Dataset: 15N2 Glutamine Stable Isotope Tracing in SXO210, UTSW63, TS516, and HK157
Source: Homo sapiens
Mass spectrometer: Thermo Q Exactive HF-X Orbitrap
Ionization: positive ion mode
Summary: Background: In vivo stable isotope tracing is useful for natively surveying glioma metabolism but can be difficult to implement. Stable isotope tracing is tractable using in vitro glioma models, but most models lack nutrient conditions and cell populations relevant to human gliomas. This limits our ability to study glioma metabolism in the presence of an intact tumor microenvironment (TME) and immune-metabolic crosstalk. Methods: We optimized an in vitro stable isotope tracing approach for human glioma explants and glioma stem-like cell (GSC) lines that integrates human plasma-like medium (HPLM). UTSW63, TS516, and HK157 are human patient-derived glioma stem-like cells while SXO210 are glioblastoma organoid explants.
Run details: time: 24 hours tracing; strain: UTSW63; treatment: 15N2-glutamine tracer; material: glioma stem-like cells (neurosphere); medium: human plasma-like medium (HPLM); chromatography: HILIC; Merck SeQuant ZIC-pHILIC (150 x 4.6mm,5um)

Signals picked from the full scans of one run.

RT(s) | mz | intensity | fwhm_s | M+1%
510 | 128.953 | 4.1e5 | 16 | -
510 | 144.927 | 4.1e5 | 16 | -
514 | 142.026 | 5.6e6 | 4 | 1
515 | 104.107 | 7.8e6 | 8 | -
515 | 122.081 | 2.3e6 | 19 | -
515 | 118.086 | 1.9e6 | 5 | -
516 | 142.026 | 8.0e6 | 8 | 1
516 | 164.008 | 2.0e6 | 9 | -
516 | 185.990 | 8.9e5 | 9 | -
516 | 201.963 | 7.1e5 | 12 | -
516 | 179.981 | 3.4e5 | 11 | -
516 | 283.044 | 2.5e5 | 7 | -
520 | 104.107 | 8.5e6 | 17 | -
522 | 346.008 | 3.9e5 | 8 | -
523 | 106.086 | 1.9e6 | 5 | -
523 | 89.071 | 1.3e6 | 8 | -
524 | 339.037 | 1.1e6 | 9 | 8
524 | 399.143 | 9.7e5 | 20 | 13
524 | 88.075 | 7.2e5 | 38 | -
524 | 376.992 | 3.6e5 | 9 | 14
525 | 317.055 | 8.1e6 | 10 | 6
525 | 361.018 | 2.6e5 | 12 | 19
527 | 106.086 | 5.8e6 | 3 | -
527 | 198.037 | 6.0e5 | 7 | -
528 | 250.050 | 1.1e6 | 20 | -
528 | 156.076 | 4.1e5 | 47 | -
528 | 214.010 | 3.0e5 | 7 | -
529 | 122.081 | 5.5e6 | 13 | -
529 | 263.123 | 1.5e6 | 8 | 8
529 | 184.073 | 1.4e6 | 6 | 5
529 | 234.076 | 3.4e5 | 15 | -
529 | 528.089 | 3.2e5 | 6 | -
530 | 212.043 | 2.6e7 | 8 | 2
530 | 234.024 | 1.3e6 | 8 | -
530 | 216.014 | 9.9e5 | 8 | -
530 | 249.998 | 9.7e5 | 7 | 6
530 | 423.077 | 5.3e5 | 6 | 12
530 | 445.059 | 4.2e5 | 6 | -
530 | 237.995 | 3.4e5 | 8 | -
530 | 253.969 | 3.2e5 | 9 | -
531 | 114.066 | 4.3e5 | 8 | -
531 | 136.048 | 3.0e5 | 8 | -
531 | 290.019 | 2.6e5 | 8 | -
532 | 132.076 | 1.8e6 | 7 | -
532 | 184.073 | 1.6e6 | 8 | 4
532 | 223.074 | 6.3e5 | 10 | 10
532 | 171.148 | 4.9e5 | 43 | -
535 | 315.079 | 1.7e7 | 9 | 7
535 | 106.086 | 1.2e7 | 14 | 2
535 | 293.097 | 2.1e6 | 8 | 9
535 | 609.083 | 4.9e5 | 10 | 22
535 | 405.007 | 2.9e5 | 9 | -
536 | 204.086 | 1.9e6 | 9 | 8
536 | 331.053 | 1.8e6 | 9 | 8
536 | 355.010 | 1.5e6 | 8 | 12
536 | 88.075 | 1.4e6 | 15 | 4
536 | 308.090 | 1.3e6 | 14 | 8
536 | 138.054 | 1.2e6 | 10 | 6
536 | 186.075 | 8.4e5 | 9 | 7
536 | 139.051 | 8.0e5 | 9 | 5
536 | 608.086 | 6.8e5 | 10 | -
536 | 426.989 | 6.7e5 | 10 | 10
536 | 144.065 | 4.1e5 | 9 | -
536 | 359.005 | 3.9e5 | 8 | 12
536 | 96.044 | 3.0e5 | 10 | -
537 | 89.071 | 1.3e6 | 5 | 3
537 | 205.083 | 9.8e5 | 9 | -
537 | 630.068 | 5.8e5 | 10 | -
537 | 631.065 | 5.3e5 | 8 | 17
537 | 187.072 | 5.0e5 | 9 | -
537 | 652.050 | 3.3e5 | 12 | -
537 | 653.047 | 2.7e5 | 10 | 30
537 | 646.041 | 2.6e5 | 10 | -
537 | 442.963 | 2.5e5 | 10 | -
539 | 350.014 | 2.5e6 | 10 | 8
539 | 83.060 | 9.0e5 | 30 | -
539 | 371.996 | 5.6e5 | 11 | 8
543 | 118.086 | 2.3e6 | 24 | -
544 | 78.955 | 2.7e5 | 33 | -
545 | 89.071 | 1.6e6 | 11 | -
546 | 118.086 | 2.2e6 | 15 | -
546 | 83.060 | 7.4e5 | 23 | -
550 | 89.071 | 1.5e6 | 6 | -
552 | 88.075 | 6.7e5 | 40 | -
555 | 122.081 | 5.7e6 | 5 | -
565 | 89.071 | 1.7e6 | 9 | 2
565 | 231.062 | 1.5e6 | 12 | 5
566 | 132.076 | 1.0e6 | 5 | -
566 | 269.017 | 2.7e5 | 13 | 12
571 | 83.060 | 7.7e5 | 15 | -
572 | 118.086 | 2.1e6 | 7 | -
572 | 405.007 | 5.9e5 | 11 | 6
573 | 122.081 | 6.8e6 | 5 | -
578 | 89.071 | 1.8e6 | 8 | -
582 | 75.055 | 5.2e5 | 271 | -
583 | 144.927 | 9.7e5 | 80 | -
585 | 171.148 | 5.1e5 | 58 | -
586 | 160.901 | 4.4e5 | 63 | -
588 | 83.060 | 7.0e5 | 9 | -
592 | 83.060 | 6.3e5 | 4 | -
593 | 122.081 | 8.0e6 | 13 | -
593 | 613.156 | 6.4e5 | 11 | 39
595 | 315.078 | 5.4e5 | 8 | 8
596 | 508.002 | 3.2e6 | 12 | 5
596 | 529.971 | 1.5e6 | 13 | 16
596 | 529.983 | 4.6e5 | 13 | -
597 | 118.086 | 2.6e6 | 46 | -
597 | 83.060 | 6.8e5 | 12 | -
597 | 104.070 | 5.8e5 | 114 | 4
597 | 551.952 | 3.9e5 | 14 | 25
602 | 88.075 | 6.3e5 | 22 | -
605 | 128.953 | 8.4e5 | 79 | -
605 | 90.091 | 4.3e5 | 27 | -
606 | 122.081 | 7.1e6 | 6 | -
607 | 171.149 | 4.6e5 | 9 | -
609 | 160.901 | 4.5e5 | 18 | -
617 | 89.071 | 2.0e6 | 19 | -
618 | 122.081 | 8.2e6 | 12 | -
618 | 83.060 | 6.9e5 | 14 | -
618 | 349.060 | 3.6e5 | 8 | 11
618 | 84.044 | 3.3e5 | 11 | -
619 | 305.097 | 1.4e6 | 8 | 6
619 | 148.060 | 6.4e5 | 8 | 4
619 | 365.034 | 2.9e5 | 8 | 10
620 | 327.079 | 3.2e6 | 8 | 7
620 | 344.049 | 2.7e5 | 9 | -
622 | 343.053 | 2.9e6 | 7 | 5
622 | 328.075 | 3.2e5 | 8 | -
623 | 171.148 | 5.0e5 | 13 | -
624 | 315.079 | 6.6e6 | 6 | 6
624 | 293.097 | 3.9e6 | 6 | 6
624 | 88.075 | 6.0e5 | 19 | -
624 | 263.086 | 5.2e5 | 6 | -
624 | 331.052 | 3.4e5 | 6 | 10
624 | 130.049 | 2.5e5 | 13 | -
625 | 142.938 | 9.9e5 | 7 | -
625 | 180.894 | 5.7e5 | 9 | -
625 | 158.912 | 5.2e5 | 7 | -
625 | 164.920 | 5.1e5 | 9 | -
625 | 308.090 | 4.9e5 | 8 | 10
625 | 278.860 | 3.2e5 | 7 | -
625 | 262.887 | 2.8e5 | 7 | -
627 | 196.868 | 2.8e5 | 11 | -
629 | 122.081 | 7.5e6 | 8 | -
632 | 144.927 | 1.0e6 | 98 | -
638 | 122.081 | 7.4e6 | 9 | -
639 | 160.901 | 4.6e5 | 16 | -
645 | 122.081 | 7.2e6 | 9 | -
645 | 89.071 | 2.1e6 | 9 | 2
646 | 83.060 | 7.1e5 | 19 | -
647 | 128.953 | 8.8e5 | 154 | -
648 | 78.955 | 3.3e5 | 159 | -
655 | 118.086 | 2.4e6 | 5 | -
655 | 160.901 | 4.2e5 | 16 | -
657 | 114.091 | 4.6e5 | 381 | -
658 | 88.075 | 6.4e5 | 28 | -
660 | 132.076 | 1.6e6 | 8 | -
661 | 149.023 | 3.6e5 | 225 | -
665 | 122.081 | 7.5e6 | 21 | -
665 | 118.086 | 2.4e6 | 6 | -
667 | 83.060 | 6.3e5 | 12 | -
673 | 89.071 | 2.0e6 | 20 | -
677 | 83.060 | 4.8e5 | 9 | -
678 | 122.081 | 6.6e6 | 6 | -
678 | 160.901 | 4.2e5 | 131 | -
679 | 83.060 | 6.1e5 | 6 | -
680 | 122.081 | 7.4e6 | 6 | -
684 | 89.071 | 2.0e6 | 6 | -
684 | 132.076 | 2.7e5 | 5 | -
691 | 118.086 | 2.5e6 | 6 | -
693 | 118.086 | 2.4e6 | 11 | -
693 | 88.075 | 6.3e5 | 49 | -
694 | 122.081 | 8.1e6 | 13 | -
695 | 118.086 | 2.5e6 | 9 | -
698 | 170.128 | 2.5e5 | 83 | 11
699 | 122.081 | 7.1e6 | 8 | -
699 | 83.060 | 5.7e5 | 26 | -
702 | 118.086 | 2.3e6 | 6 | -
706 | 133.097 | 9.5e5 | 18 | -
706 | 116.070 | 8.5e5 | 22 | 4
715 | 83.060 | 5.9e5 | 42 | -
715 | 131.081 | 4.1e5 | 204 | -
716 | 89.071 | 2.1e6 | 12 | -
722 | 186.034 | 1.7e6 | 49 | -
725 | 122.081 | 7.6e6 | 16 | -
735 | 122.081 | 7.8e6 | 18 | -
736 | 144.927 | 7.3e5 | 28 | -
743 | 89.071 | 2.2e6 | 18 | 2
744 | 166.107 | 2.5e5 | 355 | -
751 | 122.081 | 8.4e6 | 14 | -
756 | 122.081 | 7.5e6 | 5 | -
757 | 144.927 | 6.6e5 | 68 | -
763 | 122.081 | 8.8e6 | 6 | -
763 | 118.086 | 2.8e6 | 27 | -
763 | 88.075 | 5.9e5 | 67 | -
764 | 89.071 | 2.3e6 | 19 | -
764 | 322.076 | 9.9e5 | 8 | 7
764 | 344.057 | 8.0e5 | 9 | 10
764 | 250.050 | 5.3e5 | 60 | -
764 | 360.031 | 3.3e5 | 8 | 9
770 | 104.070 | 5.5e5 | 166 | -
771 | 147.112 | 1.2e6 | 18 | -
774 | 130.086 | 5.4e5 | 21 | 6
774 | 84.081 | 4.4e5 | 18 | -
777 | 186.034 | 3.5e6 | 69 | -
777 | 89.071 | 2.4e6 | 13 | -
777 | 126.970 | 4.2e5 | 39 | -
778 | 118.086 | 2.3e6 | 12 | -
778 | 140.985 | 3.5e5 | 37 | -
782 | 250.024 | 2.5e5 | 37 | 8
783 | 83.060 | 4.4e5 | 12 | -
789 | 445.118 | 1.7e6 | 355 | -
791 | 175.118 | 6.4e5 | 5 | -
800 | 118.086 | 2.3e6 | 7 | -
807 | 175.119 | 1.1e7 | 12 | -
809 | 150.112 | 3.3e5 | 355 | -
810 | 89.071 | 2.3e6 | 8 | 3
810 | 204.044 | 2.0e6 | 86 | -
811 | 176.121 | 3.6e5 | 22 | -
812 | 447.114 | 2.9e5 | 274 | -
813 | 162.034 | 6.3e5 | 68 | -
814 | 131.081 | 4.6e5 | 140 | -
814 | 468.853 | 2.5e5 | 192 | -
818 | 95.060 | 3.2e5 | 355 | -
818 | 170.128 | 3.1e5 | 99 | -
819 | 452.879 | 2.8e5 | 187 | -
821 | 171.148 | 5.4e5 | 230 | -
821 | 74.060 | 4.2e5 | 194 | -
823 | 122.081 | 8.8e6 | 7 | -
823 | 89.071 | 2.3e6 | 13 | 2
830 | 144.927 | 5.0e5 | 20 | -
831 | 89.071 | 2.2e6 | 6 | -
834 | 429.087 | 7.0e5 | 298 | -
836 | 221.083 | 4.2e5 | 232 | -
837 | 375.936 | 3.9e5 | 188 | -
840 | 123.055 | 2.9e5 | 13 | -
841 | 122.081 | 8.0e6 | 16 | -
841 | 89.071 | 2.3e6 | 12 | 2
843 | 298.943 | 3.1e5 | 135 | -
843 | 198.000 | 2.6e5 | 96 | -
844 | 122.081 | 6.9e6 | 8 | -
845 | 175.118 | 6.3e5 | 14 | -
850 | 89.071 | 2.2e6 | 14 | 2
851 | 222.000 | 4.6e5 | 137 | -
853 | 462.145 | 1.3e6 | 355 | -
858 | 118.086 | 2.6e6 | 16 | -
858 | 104.070 | 4.8e5 | 67 | -
858 | 240.010 | 2.7e5 | 111 | -
859 | 122.081 | 8.3e6 | 16 | -
859 | 186.034 | 4.2e6 | 71 | -
860 | 446.118 | 4.4e5 | 304 | -
860 | 463.145 | 4.1e5 | 237 | -
860 | 374.902 | 4.1e5 | 151 | -
860 | 371.100 | 2.6e5 | 242 | -
865 | 118.086 | 2.5e6 | 15 | -
865 | 171.148 | 4.8e5 | 14 | -
866 | 204.044 | 2.4e6 | 50 | -
866 | 144.927 | 5.4e5 | 29 | -
866 | 170.128 | 3.0e5 | 47 | -
869 | 162.034 | 6.7e5 | 56 | 5
869 | 390.876 | 3.2e5 | 150 | -
888 | 221.084 | 3.3e6 | 11 | -
888 | 81.070 | 3.5e5 | 12 | -
888 | 222.083 | 3.0e5 | 11 | -
899 | 81.044 | 3.4e5 | 5 | -
901 | 137.132 | 4.9e5 | 9 | -
906 | 239.094 | 2.8e6 | 54 | -
906 | 137.132 | 9.2e5 | 19 | -
926 | 240.094 | 2.5e5 | 53 | -
927 | 81.044 | 1.3e6 | 5 | -
927 | 84.081 | 7.0e5 | 6 | -
927 | 328.160 | 5.4e5 | 35 | -
927 | 188.091 | 5.1e5 | 10 | 5
928 | 371.100 | 8.5e6 | 31 | 18
928 | 114.073 | 1.7e6 | 8 | 4
928 | 137.132 | 1.4e6 | 13 | 7
928 | 124.087 | 1.4e6 | 6 | 5
928 | 311.133 | 1.2e6 | 35 | 6
928 | 149.044 | 8.8e5 | 12 | -
928 | 98.071 | 8.0e5 | 7 | -
928 | 139.111 | 5.6e5 | 15 | 8
928 | 119.081 | 3.8e5 | 20 | -
928 | 83.060 | 2.9e5 | 7 | -
928 | 297.081 | 2.7e5 | 12 | -
928 | 147.065 | 2.5e5 | 12 | -
929 | 221.084 | 1.6e7 | 13 | 3
929 | 222.083 | 1.5e6 | 12 | 4
929 | 73.047 | 3.5e5 | 9 | -
930 | 295.102 | 8.7e6 | 13 | 4
930 | 385.152 | 3.0e6 | 12 | 17
930 | 355.069 | 2.8e6 | 31 | 17
930 | 207.032 | 1.4e6 | 12 | -
930 | 281.050 | 1.3e6 | 12 | -
930 | 74.060 | 8.8e5 | 9 | -
930 | 209.011 | 4.0e5 | 12 | -
930 | 145.007 | 3.8e5 | 10 | -
931 | 402.178 | 4.6e6 | 12 | 17
931 | 223.063 | 1.3e6 | 12 | 4
931 | 296.101 | 1.1e6 | 12 | -
931 | 162.033 | 5.7e5 | 9 | -
931 | 313.112 | 3.9e5 | 33 | -
931 | 299.060 | 3.7e5 | 10 | -
933 | 369.121 | 3.7e6 | 12 | 17
933 | 225.042 | 2.4e6 | 12 | 3
933 | 81.070 | 1.5e6 | 19 | -
933 | 248.058 | 8.3e5 | 10 | -
933 | 102.091 | 3.2e5 | 10 | -
933 | 226.042 | 3.1e5 | 10 | -
934 | 445.118 | 4.4e6 | 10 | 26
934 | 462.145 | 3.2e6 | 10 | 24
934 | 186.034 | 2.1e6 | 8 | 5
934 | 429.087 | 1.9e6 | 10 | 22
934 | 219.026 | 5.5e5 | 10 | 8
934 | 144.023 | 5.4e5 | 6 | -
934 | 204.044 | 5.1e5 | 8 | -
934 | 163.017 | 4.3e5 | 9 | -
934 | 114.091 | 2.7e5 | 9 | -
